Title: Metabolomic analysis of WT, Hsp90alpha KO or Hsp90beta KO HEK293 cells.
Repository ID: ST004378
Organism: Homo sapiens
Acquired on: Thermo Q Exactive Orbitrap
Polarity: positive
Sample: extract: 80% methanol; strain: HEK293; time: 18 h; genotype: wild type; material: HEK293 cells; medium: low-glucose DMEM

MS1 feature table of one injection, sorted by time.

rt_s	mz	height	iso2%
485	193.579	1.5e5	-
485	87.362	1.1e5	-
485	297.079	1.1e5	-
485	535.184	9.8e4	-
485	161.038	9.6e4	-
485	237.477	9.5e4	-
485	121.087	9.1e4	-
485	447.139	9.0e4	-
485	255.122	7.7e4	-
485	275.097	6.6e4	-
485	80.948	6.6e4	-
485	428.187	5.7e4	-
485	119.093	4.7e4	-
487	406.125	1.8e5	-
487	269.080	1.5e5	-
487	521.189	1.1e5	-
487	87.360	1.1e5	-
487	87.363	9.3e4	-
487	175.119	9.2e4	-
487	505.211	7.6e4	-
487	245.012	7.2e4	-
487	186.087	7.2e4	-
487	71.381	6.1e4	-
487	146.092	6.0e4	-
487	354.057	5.9e4	-
487	88.671	3.8e4	-
487	260.075	3.0e4	-
488	231.134	3.2e5	8
488	499.207	3.1e5	-
488	239.087	3.0e5	-
488	483.229	2.3e5	26
488	307.638	2.0e5	-
488	87.359	1.7e5	-
488	562.202	1.6e5	-
488	332.076	1.6e5	-
488	313.125	1.0e5	-
488	614.270	9.8e4	-
488	263.061	7.7e4	-
488	318.623	7.6e4	-
488	326.612	7.1e4	-
488	114.114	7.1e4	-
488	598.292	6.8e4	-
489	160.097	2.7e5	-
489	117.076	2.4e5	-
489	107.967	2.3e5	-
489	116.078	2.1e5	-
489	87.358	1.7e5	-
489	329.101	1.5e5	-
489	87.356	1.1e5	-
489	148.993	9.1e4	-
489	231.758	9.1e4	-
489	334.160	8.7e4	-
489	294.129	7.7e4	-
489	306.080	7.4e4	-
489	88.672	6.0e4	-
489	333.601	5.7e4	-
489	150.091	5.5e4	-
489	161.667	4.8e4	-
490	241.079	3.1e5	-
490	116.061	1.3e5	-
490	115.080	1.0e5	-
490	198.087	1.0e5	-
490	116.044	9.7e4	-
490	116.099	7.9e4	-
490	198.061	5.7e4	-
490	70.431	4.5e4	-
490	316.098	4.2e4	-
491	513.186	3.7e5	17
491	628.249	2.5e5	20
491	214.038	1.7e5	-
491	203.139	1.5e5	-
491	327.158	1.3e5	-
491	116.037	1.2e5	-
491	133.076	9.2e4	-
491	426.109	7.4e4	-
491	612.271	7.1e4	-
491	311.058	6.8e4	-
491	256.068	6.5e4	-
491	258.991	5.7e4	-
491	201.061	5.7e4	-
491	277.047	5.5e4	-
491	613.275	5.3e4	-
491	582.272	5.0e4	-
491	391.133	5.0e4	-
491	104.151	4.2e4	-
493	404.127	3.2e5	-
493	289.076	2.1e5	-
493	420.104	2.1e5	-
493	664.211	1.8e5	-
493	404.140	1.8e5	14
493	497.208	1.6e5	-
493	139.018	8.4e4	-
493	116.089	7.1e4	-
493	267.095	6.9e4	-
493	286.033	6.8e4	-
493	87.354	5.8e4	-
493	347.094	5.6e4	-
493	162.041	5.2e4	-
493	274.059	4.1e4	-
493	188.094	3.9e4	-
493	169.133	3.6e4	-
493	426.122	3.4e4	-
494	533.170	1.4e5	46
494	114.066	8.7e4	-
494	114.055	5.8e4	-
494	142.086	4.9e4	-
494	555.151	4.8e4	-
494	354.169	4.8e4	-
494	161.670	4.0e4	-
495	549.148	2.8e5	15
495	440.101	8.6e4	-
495	308.109	7.5e4	-
495	244.089	5.0e4	-
495	435.127	4.6e4	-
496	219.097	1.9e5	-
496	527.165	1.7e5	-
496	158.092	9.7e4	-
496	283.059	5.8e4	-
496	400.139	5.5e4	-
496	511.188	5.4e4	-
496	384.161	5.1e4	-
496	172.133	3.6e4	-
496	222.107	3.6e4	-
496	175.017	3.4e4	-
496	122.547	3.0e4	-
498	325.038	3.1e5	-
498	412.102	2.6e5	-
498	434.084	1.6e5	-
498	229.154	1.2e5	-
498	700.171	8.8e4	-
498	385.101	5.3e4	-
498	453.129	4.2e4	-
498	181.014	3.9e4	-
498	694.154	3.7e4	-
498	174.112	3.4e4	-
498	529.179	3.3e4	-
498	398.139	3.2e4	-
498	398.086	3.2e4	-
498	288.202	3.1e4	-
498	112.076	3.0e4	-
499	215.040	1.7e5	-
499	396.125	1.7e5	-
499	326.102	1.1e5	-
499	261.087	9.5e4	-
499	569.131	9.3e4	-
499	171.076	8.3e4	-
499	418.106	7.6e4	-
499	541.144	7.4e4	-
499	304.150	6.0e4	-
499	327.104	5.1e4	-
499	605.092	4.1e4	-
499	730.115	3.6e4	-
499	621.069	3.0e4	-
500	130.050	3.7e5	-
500	338.065	2.9e5	-
500	360.047	1.4e5	-
500	426.081	1.3e5	-
500	253.067	1.1e5	-
500	294.093	8.6e4	-
500	563.127	8.4e4	-
500	585.108	7.5e4	-
500	341.082	6.9e4	-
500	414.118	6.6e4	-
500	357.060	6.1e4	-
500	382.109	6.0e4	-
500	343.080	4.5e4	-
500	189.987	4.2e4	-
500	454.080	4.0e4	-
500	547.149	3.9e4	-
500	291.076	3.6e4	-
500	204.044	3.1e4	-
500	319.020	3.0e4	-
501	269.044	2.9e5	-
501	239.106	2.0e5	-
501	448.063	1.3e5	-
501	310.070	1.0e5	-
501	344.070	5.1e4	-
501	599.087	4.5e4	-
501	432.086	4.3e4	-
501	476.062	4.0e4	-
501	467.108	3.8e4	-
501	112.050	3.1e4	-
502	190.107	1.2e5	-
502	143.081	1.1e5	-
502	280.139	8.1e4	-
502	436.117	4.2e4	-
504	452.094	9.2e4	-
504	268.148	4.4e4	-
504	342.097	3.5e4	-
505	430.112	8.5e4	-
505	356.076	7.7e4	-
505	337.031	7.0e4	-
505	321.054	6.0e4	-
505	444.092	5.6e4	-
505	97.040	4.5e4	-
505	301.070	4.1e4	-
505	315.049	3.3e4	-
505	105.074	2.9e4	-
506	343.048	1.0e5	-
506	142.069	7.0e4	-
506	466.074	6.2e4	-
506	126.091	4.0e4	-
507	189.123	3.0e5	-
507	260.197	4.3e4	-
507	357.212	4.2e4	-
507	494.073	3.7e4	-
507	130.164	3.4e4	-
507	239.139	3.4e4	-
507	225.084	3.1e4	-
507	191.102	3.0e4	-
507	100.039	3.0e4	-
509	211.105	1.3e5	-
509	318.131	1.3e5	-
509	334.092	4.6e4	-
509	113.071	4.6e4	-
509	310.176	3.9e4	-
509	488.056	3.4e4	-
509	130.154	3.3e4	-
509	236.072	3.3e4	-
509	183.051	3.2e4	-
509	138.102	3.1e4	-
510	226.012	1.1e5	-
510	340.113	1.1e5	-
510	197.053	5.7e4	-
510	291.026	5.2e4	-
510	242.163	4.2e4	-
510	169.097	3.4e4	-
510	213.112	3.4e4	-
510	221.113	3.4e4	-
510	172.097	3.4e4	-
511	162.121	2.2e5	-
511	162.125	7.7e4	-
511	138.055	4.7e4	-
511	146.092	4.2e4	-
511	207.998	3.9e4	-
511	228.232	3.7e4	-
511	478.112	3.4e4	-
511	120.065	3.3e4	-
512	110.060	6.9e4	-
512	277.002	4.4e4	-
512	207.159	3.4e4	-
512	149.060	3.2e4	-
514	163.110	3.3e5	-
514	211.144	5.2e4	-
514	158.118	5.1e4	-
514	556.217	4.9e4	-
514	180.886	4.6e4	-
514	128.953	4.6e4	-
514	199.180	3.9e4	-
514	319.151	3.3e4	-
515	146.111	1.1e5	-
515	349.070	5.7e4	-
515	222.196	5.7e4	-
515	304.248	5.5e4	-
515	125.107	5.4e4	-
515	191.164	5.1e4	-
515	87.044	4.8e4	-
515	264.154	3.1e4	-
516	371.052	8.9e4	-
516	172.060	6.1e4	-
516	145.258	5.0e4	-
516	142.134	5.0e4	-
516	135.055	4.7e4	-
516	274.187	4.6e4	-
516	540.087	4.1e4	-
516	227.043	3.5e4	-
516	177.148	3.0e4	-
517	104.110	1.1e5	-
517	233.051	1.0e5	-
517	377.069	1.0e5	-
517	168.099	8.9e4	-
517	266.109	7.6e4	-
517	574.271	7.6e4	-
517	279.038	7.5e4	-
517	552.126	7.5e4	-
517	193.143	7.4e4	-
517	172.152	5.8e4	-
517	164.143	4.8e4	-
517	204.030	4.3e4	-
517	132.081	3.3e4	-
517	131.636	2.9e4	-
518	343.233	2.2e5	-
518	122.071	2.0e5	-
518	321.075	1.6e5	-
518	530.144	1.4e5	-
518	390.096	8.3e4	-
518	429.100	6.7e4	-
518	320.065	6.6e4	-
518	518.105	5.7e4	-
518	529.133	4.8e4	-
518	514.166	4.1e4	-
518	370.160	3.9e4	-
518	155.118	3.8e4	-
518	233.063	3.5e4	-
518	167.058	3.0e4	-
520	144.048	3.0e5	-
520	182.032	2.1e5	-
520	184.088	1.3e5	-
520	164.070	1.2e5	-
520	581.164	1.2e5	-
520	423.083	1.1e5	-
520	137.060	9.5e4	-
520	445.145	8.7e4	-
520	302.081	7.7e4	-
520	442.128	7.3e4	-
520	267.071	6.0e4	-
520	604.156	5.9e4	-
520	183.061	5.7e4	-
520	588.179	5.4e4	-
520	229.227	5.3e4	-
520	220.037	4.6e4	-
520	333.168	4.1e4	-
520	263.061	4.0e4	-
520	185.165	3.6e4	-
520	136.080	3.6e4	-
520	291.640	3.5e4	-
520	149.023	3.4e4	-
521	223.107	3.5e5	-
521	401.101	2.6e5	-
521	582.175	2.2e5	-
521	566.198	1.2e5	-
521	257.124	5.7e4	-
521	155.081	5.1e4	-
521	408.107	3.6e4	-
521	306.100	3.5e4	-
522	100.112	3.7e5	-
522	204.063	2.2e5	-
522	166.051	1.3e5	-
522	385.136	9.7e4	-
522	75.100	6.9e4	-
522	554.159	6.8e4	-
522	200.996	6.2e4	-
522	363.154	5.9e4	-
522	263.146	5.2e4	-
522	140.082	4.6e4	-
522	151.086	4.3e4	-
522	172.133	3.6e4	-
522	600.283	3.5e4	-
522	406.181	3.4e4	-
522	109.076	3.4e4	-
522	170.117	3.4e4	-
522	130.164	3.3e4	-
523	280.049	2.3e5	-
523	308.141	1.9e5	-
523	183.078	1.7e5	-
523	286.159	1.6e5	-
523	570.137	8.7e4	-
523	302.120	8.1e4	-
523	118.065	7.6e4	-
523	173.128	6.2e4	-
523	227.069	5.6e4	-
523	184.045	5.4e4	-
523	102.124	5.3e4	-
523	264.071	4.5e4	-
523	145.133	4.4e4	-
523	191.128	4.4e4	-
523	170.042	4.3e4	-
523	160.076	4.1e4	-
523	217.107	3.9e4	-
523	337.070	3.6e4	-
523	240.065	3.6e4	-
524	119.049	2.4e5	-
524	389.062	2.0e5	-
524	532.177	1.8e5	21
524	199.001	1.8e5	-
524	548.154	1.4e5	-
524	129.066	1.1e5	-
524	351.103	1.1e5	-
524	395.079	1.1e5	-
524	208.075	9.7e4	-
524	199.039	8.6e4	-
524	547.144	7.8e4	-
524	592.118	7.1e4	-
524	124.024	6.7e4	-
524	373.085	6.7e4	-
524	107.049	6.6e4	-
524	461.122	6.3e4	-
524	91.054	5.3e4	-
524	576.140	5.2e4	-
524	162.014	5.0e4	-
524	134.060	4.9e4	-
524	400.091	4.9e4	-
524	496.123	4.5e4	-
524	552.080	3.6e4	-
524	183.024	3.0e4	-
526	140.002	3.4e5	-
526	227.063	2.5e5	-
526	361.059	1.7e5	-
526	305.098	1.5e5	-
526	156.102	1.5e5	-
526	182.092	1.5e5	-
526	416.163	1.2e5	-
526	394.181	1.0e5	-
526	442.179	9.4e4	-
526	558.097	8.4e4	-
526	197.165	8.4e4	-
526	287.054	5.5e4	-
526	162.076	5.0e4	-
526	542.120	5.0e4	-
526	280.090	3.4e4	-
